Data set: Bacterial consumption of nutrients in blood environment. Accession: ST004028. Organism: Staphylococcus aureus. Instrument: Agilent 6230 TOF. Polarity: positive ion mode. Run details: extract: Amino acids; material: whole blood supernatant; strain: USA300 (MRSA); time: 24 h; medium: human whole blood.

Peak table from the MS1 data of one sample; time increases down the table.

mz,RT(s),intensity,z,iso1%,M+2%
311.140,726,1.2e4,-,-,-
273.170,726,7.9e3,-,-,-
126.568,726,7.6e3,-,-,-
182.989,727,2.6e4,-,-,-
181.066,727,2.5e4,-,-,-
82.999,728,3.0e4,-,-,-
182.992,728,2.7e4,-,-,-
207.069,728,2.6e4,-,-,-
108.081,728,2.5e4,-,-,-
132.575,728,2.3e4,-,-,-
109.525,728,2.2e4,-,-,-
84.539,728,1.8e4,-,-,-
217.110,728,1.8e4,-,-,-
118.032,728,1.4e4,-,-,-
141.964,728,1.3e4,-,-,-
239.114,728,8.8e3,-,-,-
68.022,728,8.0e3,-,-,-
482.278,728,7.2e3,-,-,-
199.017,728,6.9e3,-,-,-
241.040,729,2.5e4,-,-,-
224.016,729,2.2e4,-,-,-
112.558,729,1.9e4,-,-,-
355.285,729,1.3e4,-,-,-
293.162,729,1.2e4,-,-,-
97.518,729,8.7e3,-,-,-
426.219,729,6.8e3,-,-,-
169.088,730,3.2e4,-,-,-
240.034,730,8.7e3,-,-,-
251.187,730,6.9e3,-,-,-
95.047,731,2.3e4,-,-,-
257.040,731,9.6e3,-,-,-
143.961,731,6.4e3,-,-,-
328.971,731,6.4e3,-,-,-
169.083,732,3.1e4,-,-,-
211.090,732,1.5e4,-,-,-
115.556,732,6.7e3,-,-,-
1172.518,732,6.3e3,-,-,-
91.508,733,3.1e4,-,-,-
226.017,733,3.0e4,-,-,-
112.020,733,2.5e4,-,-,-
184.989,733,2.2e4,-,-,-
192.062,733,1.6e4,-,-,-
228.014,733,1.4e4,-,-,-
186.988,733,1.0e4,-,-,-
105.997,733,8.9e3,-,-,-
329.972,733,8.7e3,-,-,-
309.129,733,6.4e3,-,-,-
184.991,734,2.2e4,-,-,-
233.111,734,1.8e4,-,-,-
353.128,734,1.7e4,-,-,-
70.533,734,1.5e4,-,-,-
391.079,734,1.3e4,-,-,-
273.116,734,1.1e4,-,-,-
375.086,734,7.7e3,-,-,-
281.004,734,7.6e3,-,-,-
388.002,734,6.4e3,-,-,-
290.124,734,6.4e3,-,-,-
373.068,735,1.4e4,-,-,-
163.579,735,1.1e4,-,-,-
164.536,735,1.1e4,-,-,-
155.010,735,1.1e4,-,-,-
196.037,735,1.1e4,-,-,-
142.115,735,9.4e3,-,-,-
276.092,735,9.1e3,-,-,-
211.038,735,8.7e3,-,-,-
150.571,735,7.3e3,-,-,-
149.078,736,3.5e4,-,-,-
132.075,736,3.3e4,-,-,-
91.510,736,3.2e4,-,-,-
141.565,736,2.1e4,-,-,-
189.055,736,1.7e4,-,-,-
170.064,736,1.7e4,-,-,-
167.535,736,1.6e4,-,-,-
188.061,736,1.5e4,-,-,-
282.041,736,1.2e4,-,-,-
118.536,736,1.2e4,-,-,-
305.141,736,1.1e4,-,-,-
301.056,736,1.0e4,-,-,-
67.523,736,9.1e3,-,-,-
92.531,736,9.0e3,-,-,-
241.206,736,7.8e3,-,-,-
273.165,736,6.5e3,-,-,-
317.037,737,2.2e4,-,-,-
299.049,737,2.2e4,-,-,-
151.037,737,2.2e4,-,-,-
213.569,737,2.1e4,-,-,-
79.029,737,1.9e4,-,-,-
229.098,737,1.7e4,-,-,-
217.103,737,1.7e4,-,-,-
74.529,737,1.6e4,-,-,-
216.089,737,1.4e4,-,-,-
303.033,737,1.3e4,-,-,-
409.193,737,1.2e4,-,-,-
356.054,737,1.1e4,-,-,-
194.060,737,1.0e4,-,-,-
142.071,737,9.8e3,-,-,-
136.015,737,9.1e3,-,-,-
62.024,737,8.7e3,-,-,-
62.061,737,7.2e3,-,-,-
94.547,738,3.5e4,-,-,-
164.037,738,3.2e4,-,-,-
215.095,738,1.8e4,-,-,-
179.541,738,1.6e4,-,-,-
192.065,738,1.5e4,-,-,-
196.555,738,1.3e4,-,-,-
222.078,738,1.3e4,-,-,-
277.100,738,1.2e4,-,-,-
300.040,738,1.1e4,-,-,-
135.515,738,1.1e4,-,-,-
133.559,738,7.2e3,-,-,-
205.566,738,7.2e3,-,-,-
223.089,738,7.1e3,-,-,-
298.014,739,3.2e4,-,-,-
169.081,739,3.1e4,-,-,-
123.569,739,2.3e4,-,-,-
76.030,739,2.2e4,-,-,-
155.529,739,2.2e4,-,-,-
256.987,739,2.1e4,-,-,-
129.025,739,2.0e4,-,-,-
128.026,739,1.8e4,-,-,-
112.555,739,1.6e4,-,-,-
176.555,739,1.6e4,-,-,-
147.003,739,1.5e4,-,-,-
126.507,739,1.2e4,-,-,-
104.056,739,9.7e3,-,-,-
219.115,739,8.1e3,-,-,-
295.058,739,7.9e3,-,-,-
196.099,739,7.4e3,-,-,-
297.061,739,6.9e3,-,-,-
205.054,740,3.0e4,-,-,-
137.068,740,1.9e4,-,-,-
135.072,740,1.1e4,-,-,-
150.573,740,8.2e3,-,-,-
344.050,740,7.5e3,-,-,-
218.071,740,6.9e3,-,-,-
171.038,741,1.3e4,-,-,-
253.112,741,1.1e4,-,-,-
167.085,741,9.3e3,-,-,-
194.989,741,7.3e3,-,-,-
146.577,741,7.1e3,-,-,-
327.075,741,1.1e4,-,-,-
287.077,741,8.2e3,-,-,-
188.055,742,1.8e4,-,-,-
310.060,742,1.3e4,-,-,-
176.550,742,1.3e4,-,-,-
149.580,742,1.2e4,-,-,-
113.982,742,1.1e4,-,-,-
219.060,742,9.6e3,-,-,-
191.547,742,9.3e3,-,-,-
300.036,742,8.7e3,-,-,-
343.016,742,7.1e3,-,-,-
374.057,742,6.3e3,-,-,-
163.519,743,3.2e4,-,-,-
283.101,743,2.2e4,-,-,-
188.052,743,1.9e4,-,-,-
288.116,743,1.8e4,-,-,-
200.049,743,1.6e4,-,-,-
237.011,743,1.5e4,-,-,-
196.039,743,1.3e4,-,-,-
305.136,743,1.2e4,-,-,-
257.523,743,1.1e4,-,-,-
113.048,743,9.9e3,-,-,-
355.019,743,8.8e3,-,-,-
276.095,743,8.4e3,-,-,-
150.519,743,7.9e3,-,-,-
301.050,743,7.5e3,-,-,-
444.985,743,7.1e3,-,-,-
254.077,743,6.8e3,-,-,-
159.076,743,6.7e3,-,-,-
206.062,743,6.6e3,-,-,-
115.044,744,3.6e4,-,-,-
204.546,744,3.1e4,-,-,-
144.066,744,2.3e4,-,-,-
262.107,744,1.9e4,-,-,-
159.020,744,1.7e4,-,-,-
286.541,744,1.5e4,-,-,-
222.073,744,1.3e4,-,-,-
208.562,744,1.3e4,-,-,-
302.132,744,1.3e4,-,-,-
319.146,744,1.1e4,-,-,-
296.977,744,1.1e4,-,-,-
360.032,744,1.0e4,-,-,-
143.506,744,9.0e3,-,-,-
269.526,744,9.0e3,-,-,-
319.019,744,8.2e3,-,-,-
160.579,744,7.5e3,-,-,-
270.109,744,7.2e3,-,-,-
273.541,744,6.4e3,-,-,-
116.054,745,2.9e4,-,-,-
300.115,745,2.9e4,-,-,-
134.059,745,2.6e4,-,-,-
389.048,745,2.3e4,-,-,-
134.497,745,2.1e4,-,-,-
372.032,745,2.0e4,-,-,-
130.005,745,1.9e4,-,-,-
272.087,745,1.8e4,-,-,-
214.922,745,1.6e4,-,-,-
193.558,745,1.3e4,-,-,-
322.190,745,1.3e4,-,-,-
266.031,745,1.1e4,-,-,-
